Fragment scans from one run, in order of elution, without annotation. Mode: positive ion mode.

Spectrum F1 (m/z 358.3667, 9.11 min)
Medium, 4-15%: [355.4099]
Strong, 15-50%: [283.3190	285.3340	356.4181]
Very strong, above 50% of base peak: [282.3147	284.3300]

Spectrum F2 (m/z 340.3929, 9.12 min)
Weak, below 4%: [112.0875	131.0881	152.1452	214.1044	271.1553	280.3110	282.3169	320.3393	321.3201]
Strong, 15-50%: [338.3390]
Very strong, above 50% of base peak: [340.3916]

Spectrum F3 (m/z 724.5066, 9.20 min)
Medium, 4-15%: [550.3119	551.3249]
Strong, 15-50%: [234.2205	439.2025	493.2413	495.2614	511.2585	544.5057	568.3185	606.3764	607.3857	623.3797	624.3857	663.4349	680.4527]
Very strong, above 50% of base peak: [206.1911	549.3136	567.3215	605.3771	661.4344	662.4432	679.4458]

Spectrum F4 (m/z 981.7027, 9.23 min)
Medium, 4-15%: [724.5014	725.4991	835.5925	964.7064]
Strong, 15-50%: [335.2213	517.3454	640.3922	651.4693	669.4711	741.5016	742.4859	764.5178	781.5210	806.5345	839.5405	875.5906	876.5985	895.6147]
Very strong, above 50% of base peak: [805.5212	893.6119	894.6174	981.7060]

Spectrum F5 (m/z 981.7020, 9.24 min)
Strong, 15-50%: [317.2096	335.2177	669.4685	723.4794	724.4830	753.4944	755.5030	764.5162	780.5906	781.5225	782.5238	805.5194	806.5331	852.6027	875.6069	876.6080	895.6241	963.6950]
Very strong, above 50% of base peak: [741.4904	893.6127	894.6187	981.7047]

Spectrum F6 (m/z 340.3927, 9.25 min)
Weak, below 4%: [95.0899	102.0787	123.0781	215.0777	226.1418	236.1569	282.3169	296.2692	320.3266	322.3466]
Medium, 4-15%: [338.3419]
Very strong, above 50% of base peak: [340.3936]

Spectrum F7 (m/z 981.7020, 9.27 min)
Strong, 15-50%: [545.3450	616.3981	629.4005	667.4494	669.4682	685.4567	740.5079	741.4958	742.4941	765.4916	780.5968	781.5195	805.5054	835.5724	853.5821	875.6063	891.5780	895.6097	963.6895]
Very strong, above 50% of base peak: [893.6146	894.6176	981.7026]

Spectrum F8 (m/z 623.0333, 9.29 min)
Medium, 4-15%: [268.2978	287.9441	289.9452	291.9419	329.9593	351.9585	353.9562	395.9622	457.9846	478.9822	541.0095]
Strong, 15-50%: [331.9533	393.9719	413.9771	415.9703	455.9869	475.9965	477.9878	558.0183]
Very strong, above 50% of base peak: [540.0058	620.7059	623.0331]

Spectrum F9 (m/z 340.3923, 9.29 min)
Weak, below 4%: [102.0795	123.1182	165.0909	193.1595	206.1521	243.2449	320.3352	338.3402]
Medium, 4-15%: [323.3451]
Very strong, above 50% of base peak: [340.3920]

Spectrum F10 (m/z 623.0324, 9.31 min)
Medium, 4-15%: [269.3063	287.9483	289.9430	290.9258	331.9538	351.9625	353.9573	373.9586	395.9643	457.9837	541.0086]
Strong, 15-50%: [268.2994	393.9695	413.9749	415.9725	455.9866	475.9925	477.9895	558.0172]
Very strong, above 50% of base peak: [540.0049	620.7069	623.0330]

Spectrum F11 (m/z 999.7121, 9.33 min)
Strong, 15-50%: [181.0486	335.2181	429.2602	445.2474	499.3371	587.3601	598.3776	627.3859	657.3990	669.4031	739.4760	740.4783	741.4893	757.4812	824.5335	893.6138	894.6171	913.6363]
Very strong, above 50% of base peak: [823.5308	911.6247	912.6240	999.7083]

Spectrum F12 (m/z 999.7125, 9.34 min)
Strong, 15-50%: [181.0495	317.2028	335.2185	433.2557	475.2663	517.3470	533.3399	575.3499	598.3737	627.3923	645.3928	669.3956	727.5001	739.4724	740.4890	823.5347	824.5301	893.6154	913.6291	999.7097]
Very strong, above 50% of base peak: [911.6245	912.6266]

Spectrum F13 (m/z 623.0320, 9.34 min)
Medium, 4-15%: [268.3006	289.9464	291.9386	309.9499	329.9587	351.9627	373.9608	415.9714	457.9830	478.9874	541.0121	559.0284]
Strong, 15-50%: [331.9538	393.9688	413.9774	455.9885	475.9937	477.9861	558.0168]
Very strong, above 50% of base peak: [540.0077	620.7050	623.0305]

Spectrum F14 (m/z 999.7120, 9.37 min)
Strong, 15-50%: [335.2188	557.3380	630.3688	670.3983	685.4625	699.4485	717.4537	757.4839	763.4812	782.4836	783.5031	823.5299	851.5612	869.5793	871.5883	893.6138	912.6244]
Very strong, above 50% of base peak: [629.3677	669.3988	781.4845	911.6232	999.7148]

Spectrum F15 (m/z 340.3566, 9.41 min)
Weak, below 4%: [97.1063	109.0976	130.1222	154.1635	205.0451	238.2523	257.2705	267.2784	272.1454	298.3214	321.3329	322.3076	323.3506	338.3367]
Medium, 4-15%: [322.3470]
Very strong, above 50% of base peak: [340.3552]

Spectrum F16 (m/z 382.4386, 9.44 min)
Weak, below 4%: [95.0880	114.1259	131.0867	159.1180	252.2622	256.0663	272.2880	296.3234	340.3395	341.3992	342.4033	362.3304]
Strong, 15-50%: [380.4233]
Very strong, above 50% of base peak: [382.4397]

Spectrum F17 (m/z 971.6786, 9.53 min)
Strong, 15-50%: [391.2787	629.4713	643.4426	645.4786	661.4664	673.4615	684.4802	701.4896	726.5023	727.5295	739.5049	795.5777	811.5839	812.6263	814.5900	828.5866	883.5978	925.6448	939.6876	971.6813]
Very strong, above 50% of base peak: [725.5045	813.5851]

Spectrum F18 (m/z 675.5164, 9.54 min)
Medium, 4-15%: [109.1023	139.0374	153.0524	198.0357	300.3280	317.2120	335.2188	341.2971	363.2796	391.2419	503.3727	545.3815	559.4344	578.5295]
Strong, 15-50%: [211.0605	223.1296	247.1282	435.3062	588.4210	657.5054	675.5109]
Very strong, above 50% of base peak: [587.4306]

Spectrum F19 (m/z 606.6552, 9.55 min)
Weak, below 4%: [284.3285	298.3115	324.2899	340.3911	356.3783	440.1988	496.2521	496.2809	590.6479	604.6755]
Medium, 4-15%: [267.2610	268.2697	296.3325	323.3236	324.3343	327.0738	328.3599	352.4012	383.1404]
Strong, 15-50%: [439.2028	495.2625]
Very strong, above 50% of base peak: [606.6587]

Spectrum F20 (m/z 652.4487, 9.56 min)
Medium, 4-15%: [383.1408	440.2072	497.2674	553.3347	608.4012	648.7422	650.7408]
Strong, 15-50%: [439.2023	496.2675	551.3275	552.3286	607.3872	649.7388]
Very strong, above 50% of base peak: [495.2659]

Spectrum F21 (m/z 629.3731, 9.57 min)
Weak, below 4%: [109.1021	121.0993	147.1225	179.1425	203.1751	229.1379	239.0573	268.2812	319.2245	383.1392	491.2668	496.2623	497.2694	515.3928	627.5280]
Medium, 4-15%: [491.4362	626.6554]
Very strong, above 50% of base peak: [629.3715]

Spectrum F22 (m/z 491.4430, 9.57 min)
Weak, below 4%: [135.1138	140.1033	157.0896	161.1324	215.1006	242.2891	268.2648	347.3747	375.2138	402.3719	408.7887	417.2021	489.2095]
Strong, 15-50%: [489.4247]
Very strong, above 50% of base peak: [491.4424]

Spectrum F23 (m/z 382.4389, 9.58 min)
Weak, below 4%: [130.1262	149.0871	165.0514	179.1058	308.3232	341.3958	366.3770	380.3792]
Medium, 4-15%: [282.3148	340.3930]
Strong, 15-50%: [380.4229]
Very strong, above 50% of base peak: [382.4402]

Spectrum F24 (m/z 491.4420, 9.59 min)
Weak, below 4%: [133.1027	140.1453	174.1401	207.2057	224.1571	242.2870	283.3219	298.2711	337.8130	381.8009	408.7798	434.4320	488.3697]
Strong, 15-50%: [489.4260]
Very strong, above 50% of base peak: [491.4424]

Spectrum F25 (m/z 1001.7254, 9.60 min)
Strong, 15-50%: [305.1398	335.2150	389.2212	405.2206	547.3225	599.3647	630.3646	687.4887	699.4492	701.4495	717.4566	720.4748	742.4830	765.4899	783.4972	833.5808	871.5936	872.5954	914.6482]
Very strong, above 50% of base peak: [629.3654	913.6408	1001.7343]

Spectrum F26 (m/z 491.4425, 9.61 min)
Weak, below 4%: [149.0273	179.1082	235.1618	285.2882	309.8185	336.7987	489.2956]
Strong, 15-50%: [489.4324]
Very strong, above 50% of base peak: [491.4430]

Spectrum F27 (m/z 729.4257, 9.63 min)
Weak, below 4%: [515.2902]
Medium, 4-15%: [145.0660	175.1096	201.1262	234.1549	499.2811]
Strong, 15-50%: [233.1535	441.2144	498.2805]
Very strong, above 50% of base peak: [497.2777]

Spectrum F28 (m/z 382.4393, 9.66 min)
Weak, below 4%: [256.2483	350.3005]
Medium, 4-15%: [100.0777	127.1149	130.1249	147.0795	269.2968	282.3128	284.3317	367.3724]
Strong, 15-50%: [380.4219]
Very strong, above 50% of base peak: [382.4400]

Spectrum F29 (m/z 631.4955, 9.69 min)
Weak, below 4%: [362.1868	419.2574	532.3785]
Medium, 4-15%: [476.3162	587.4378]
Strong, 15-50%: [418.2501	475.3161	531.3812	586.4395]
Very strong, above 50% of base peak: [474.3114	530.3757]

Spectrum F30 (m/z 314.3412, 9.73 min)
Weak, below 4%: [156.1682	214.2436	233.0911	297.3014]
Medium, 4-15%: [100.1125	114.1272	142.1667	147.0045	188.1981	198.2352	212.2329	227.2595	235.0881	240.2640	244.2625	268.2939	269.3066	312.3614]
Strong, 15-50%: [226.2515	254.2841	283.3193]
Very strong, above 50% of base peak: [282.3133]

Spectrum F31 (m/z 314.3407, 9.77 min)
Weak, below 4%: [128.1420	142.1582]
Medium, 4-15%: [156.1734	198.2193	226.2533	244.2646	254.2829	268.3020]
Strong, 15-50%: [283.3165	314.3398]
Very strong, above 50% of base peak: [282.3148]

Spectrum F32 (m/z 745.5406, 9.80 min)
Weak, below 4%: [107.0856	116.0622	333.2070	451.3150	467.3673	701.4431]
Medium, 4-15%: [336.2260	375.2120	413.2971	435.3143	449.3054	491.3460	497.2812	617.4103	657.4462	702.4514	727.5230	728.5411]
Strong, 15-50%: [434.3098]
Very strong, above 50% of base peak: [335.2170	433.3078	745.5386]

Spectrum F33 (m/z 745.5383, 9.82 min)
Medium, 4-15%: [177.1325	247.1335	333.2088	335.1699	336.2208	337.2226	435.3162	441.2054	498.2825	617.4095	645.4603	657.4381	659.4403	701.4352	702.4401	703.4420	743.5164]
Strong, 15-50%: [335.2164	434.3083	497.2787]
Very strong, above 50% of base peak: [433.3074	745.5361]

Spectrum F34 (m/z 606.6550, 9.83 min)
Weak, below 4%: [136.0566	139.0763	185.1357	209.1154	284.3217	292.1664	300.3205	310.3376	590.5743	590.6626	591.6537	604.5060]
Medium, 4-15%: [267.2668	282.3118	296.3274	323.3294	328.3537	352.3904	353.3958	356.3841	604.6152]
Very strong, above 50% of base peak: [606.6541]

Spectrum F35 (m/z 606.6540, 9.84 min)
Weak, below 4%: [147.0831	207.1300	268.2654	282.3128	284.3247	296.2970	300.3398	310.2459	322.3434	326.3736	328.3520	340.3897	603.4275	604.3389	604.5494	604.6663]
Medium, 4-15%: [267.2614	296.3269	323.3290	352.3614	352.3884]
Very strong, above 50% of base peak: [606.6539]

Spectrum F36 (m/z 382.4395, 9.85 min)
Weak, below 4%: [151.1500	177.1701	240.2254	243.2092	317.1399	380.1842]
Medium, 4-15%: [380.3874]
Strong, 15-50%: [380.4214]
Very strong, above 50% of base peak: [382.4384]

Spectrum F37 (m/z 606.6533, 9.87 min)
Weak, below 4%: [149.0960	175.1183	178.0943	192.1090	238.1127	272.2961	328.3614	339.3736	479.2716	497.2813	591.6519	604.5840]
Medium, 4-15%: [177.0893	195.1015	201.0920	237.1124	267.2652	296.3438	323.3360	352.3933	480.2742]
Very strong, above 50% of base peak: [606.6582]

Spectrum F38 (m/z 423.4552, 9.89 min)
Strong, 15-50%: [99.0906	109.1041	127.1124	170.1857	187.1849	228.2349	235.2050	238.2635	253.2506	256.2641	280.3147	284.3333	296.2868	314.2991	323.3445	338.3771	370.3735	421.2440]
Very strong, above 50% of base peak: [200.2010	267.2718	352.3559	421.1983]

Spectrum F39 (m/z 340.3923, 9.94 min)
Medium, 4-15%: [282.3118]
Very strong, above 50% of base peak: [340.3922]

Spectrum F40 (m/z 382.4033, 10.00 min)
Weak, below 4%: [144.1684	196.0916	223.1091	226.2506	255.2178	269.2991	270.3161	323.1524	324.3647	338.3804	339.3752	341.3907	364.3917]
Medium, 4-15%: [340.3886	380.4273]
Very strong, above 50% of base peak: [382.4025]

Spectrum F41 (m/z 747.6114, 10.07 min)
Weak, below 4%: [161.1353	173.1173	207.1016	223.1453	233.2243	269.1875	283.2324	333.2025	335.2348	433.2986	435.3292	461.3000	588.3932	603.5389	617.4380	657.4948	732.5939	744.4995	745.5520	745.5992]
Medium, 4-15%: [101.0733]
Very strong, above 50% of base peak: [747.6092]

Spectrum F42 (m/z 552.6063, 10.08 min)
Weak, below 4%: [137.1375	168.1001	282.3118	301.3279	535.6013	550.5389]
Medium, 4-15%: [267.2714	268.2975	284.3300	297.3268	298.3433	300.3228	338.3770	339.3825	357.3954	534.5967]
Strong, 15-50%: [356.3849]
Very strong, above 50% of base peak: [296.3322	550.6268	552.6119]

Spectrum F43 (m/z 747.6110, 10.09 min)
Weak, below 4%: [101.0722	142.0980	179.0564	215.1210	221.2280	229.1239	234.1283	277.1302	377.3165	399.3245	433.3145	434.3130	435.3173	527.3876	585.4667	619.4446	657.4449	709.5186	727.5103	744.4396]
Medium, 4-15%: [745.5734]
Very strong, above 50% of base peak: [747.6083]

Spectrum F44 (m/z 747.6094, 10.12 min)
Weak, below 4%: [193.1181	246.1091	300.3278	315.1967	317.2004	436.3307	450.3108	452.2697	489.3599	493.3615	629.4549	658.4432	699.4983	745.5515]
Medium, 4-15%: [171.1151	335.2205	336.2249	433.3105	434.3143	657.4410]
Strong, 15-50%: [435.3225]
Very strong, above 50% of base peak: [747.6099]

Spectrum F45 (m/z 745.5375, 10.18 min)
Weak, below 4%: [435.3156	493.3251	519.3356]
Medium, 4-15%: [247.1295	335.2192	505.3293	506.3333	616.4440	617.4408	658.4482	727.5200	745.5405]
Strong, 15-50%: [434.3097	492.3210	657.4468]
Very strong, above 50% of base peak: [433.3053]

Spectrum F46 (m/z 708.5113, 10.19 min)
Weak, below 4%: [497.2756]
Medium, 4-15%: [440.2062	553.3358	609.3961	665.4632]
Strong, 15-50%: [439.2012	496.2682	552.3304	608.3919	664.4561]
Very strong, above 50% of base peak: [495.2647	551.3259	607.3896	663.4525]

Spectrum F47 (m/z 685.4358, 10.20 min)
Very strong, above 50% of base peak: [685.4351]

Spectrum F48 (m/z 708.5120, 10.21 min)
Weak, below 4%: [440.2063]
Medium, 4-15%: [497.2719	553.3316	609.3966	665.4606]
Strong, 15-50%: [439.2031	496.2686	552.3324	608.3951	664.4568]
Very strong, above 50% of base peak: [495.2653	551.3276	607.3911	663.4540]

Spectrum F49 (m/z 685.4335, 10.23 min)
Very strong, above 50% of base peak: [685.4333]

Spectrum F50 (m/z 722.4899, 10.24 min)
Weak, below 4%: [440.2019	553.3341]
Medium, 4-15%: [439.1984	609.3995	664.4581	686.4423]
Strong, 15-50%: [496.2668	552.3293	607.3895	608.3912	663.4534]
Very strong, above 50% of base peak: [495.2634	551.3268	685.4335]

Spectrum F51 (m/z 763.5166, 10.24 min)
Medium, 4-15%: [97.0792	98.0752	100.1173	103.1325	496.2643	585.3954	665.3389]
Strong, 15-50%: [102.0736]
Very strong, above 50% of base peak: [101.0717	102.1291]

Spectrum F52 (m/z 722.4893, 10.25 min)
Weak, below 4%: [440.2037	609.3959]
Medium, 4-15%: [439.1983	553.3273	664.4555	686.4376]
Strong, 15-50%: [496.2654	552.3306	607.3882	608.3915	663.4542]
Very strong, above 50% of base peak: [495.2643	551.3256	685.4326]

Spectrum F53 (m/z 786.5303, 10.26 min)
Weak, below 4%: [277.2145]
Medium, 4-15%: [122.0976	123.0899	125.0800	439.2167	496.2664	552.3264	608.3868	663.4526	664.4494]
Strong, 15-50%: [495.2676	551.3249	607.3867]
Very strong, above 50% of base peak: [124.0881]

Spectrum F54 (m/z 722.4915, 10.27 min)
Weak, below 4%: [553.3335]
Medium, 4-15%: [439.2033	496.2674	552.3307	608.3929	663.4516	664.4533	686.4430]
Strong, 15-50%: [495.2659	551.3276	607.3906]
Very strong, above 50% of base peak: [685.4359]

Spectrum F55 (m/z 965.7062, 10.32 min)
Medium, 4-15%: [485.3585	737.5076]
Strong, 15-50%: [405.2223	525.3506	557.3503	653.4774	668.4564	669.4672	686.4725	697.4648	726.5040	750.4974	751.5023	819.5700	820.5791	838.5917	877.6174	965.7091]
Very strong, above 50% of base peak: [685.4618	725.4926	749.4990	837.5825]

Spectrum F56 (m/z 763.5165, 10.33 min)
Weak, below 4%: [97.0793	127.0328	180.1089	184.0789	262.1555	503.3366	531.4064	719.5894	761.5839]
Medium, 4-15%: [99.0905	100.1145	102.0592	102.0750	239.2328	356.3888	447.3091	629.5290	727.5449	749.5723	759.6622]
Strong, 15-50%: [102.1282]
Very strong, above 50% of base peak: [101.0724]

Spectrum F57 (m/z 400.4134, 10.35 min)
Weak, below 4%: [116.9726	309.3374]
Medium, 4-15%: [170.1975	186.1704	188.0950	269.3010	285.3455	296.3328	345.3636	385.2305	398.2464]
Strong, 15-50%: [283.3197	284.3282	300.3231	344.3481]
Very strong, above 50% of base peak: [282.3150]

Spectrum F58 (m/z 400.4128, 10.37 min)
Medium, 4-15%: [161.1299	170.1960	212.2421	283.2685	285.3326	300.3216	301.3240	311.2757	345.3625	394.8672]
Strong, 15-50%: [283.3163	284.3328	344.3458]
Very strong, above 50% of base peak: [282.3154]

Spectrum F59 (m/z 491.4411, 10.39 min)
Medium, 4-15%: [126.1014	189.0207	193.0802	193.1361	195.0291	211.2099	284.3296	318.7791	319.7624	362.2003	488.3683]
Very strong, above 50% of base peak: [491.4437]

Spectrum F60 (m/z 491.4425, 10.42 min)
Weak, below 4%: [107.0826	219.0676	231.0112	255.2659	319.1835	367.3380]
Medium, 4-15%: [180.0395	336.7955	446.4588	488.4312]
Very strong, above 50% of base peak: [491.4406]

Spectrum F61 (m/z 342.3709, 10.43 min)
Medium, 4-15%: [97.1012	142.1553	171.1924	184.2095	198.2201	212.2341	216.2313	227.2537	240.2655	256.2960	273.2961	283.3154	300.3194]
Strong, 15-50%: [255.2866	282.3167	340.3923	342.3687]
Very strong, above 50% of base peak: [254.2831	272.2943]

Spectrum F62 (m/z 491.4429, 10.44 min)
Medium, 4-15%: [95.0474	144.9998	175.1532	184.1367	251.0434	305.1110	313.2197]
Very strong, above 50% of base peak: [491.4418]

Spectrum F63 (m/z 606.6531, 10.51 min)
Weak, below 4%: [219.0454	282.3185	289.0996	298.3538	300.3312	310.3318	312.3777	323.2001	324.3325	328.3567	340.3937	352.3540	353.4010	590.6496	604.6668]
Medium, 4-15%: [267.2664	284.3289	296.3306	323.3307	352.3917	356.3863]
Very strong, above 50% of base peak: [606.6548]

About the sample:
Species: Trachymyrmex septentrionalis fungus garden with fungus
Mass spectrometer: maXis
This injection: strain: JKS1884; method: C18 reverse phase, ESI positive, maXis Q-TOF; extract: dichloromethane-methanol 2:1; material: fungus garden
Data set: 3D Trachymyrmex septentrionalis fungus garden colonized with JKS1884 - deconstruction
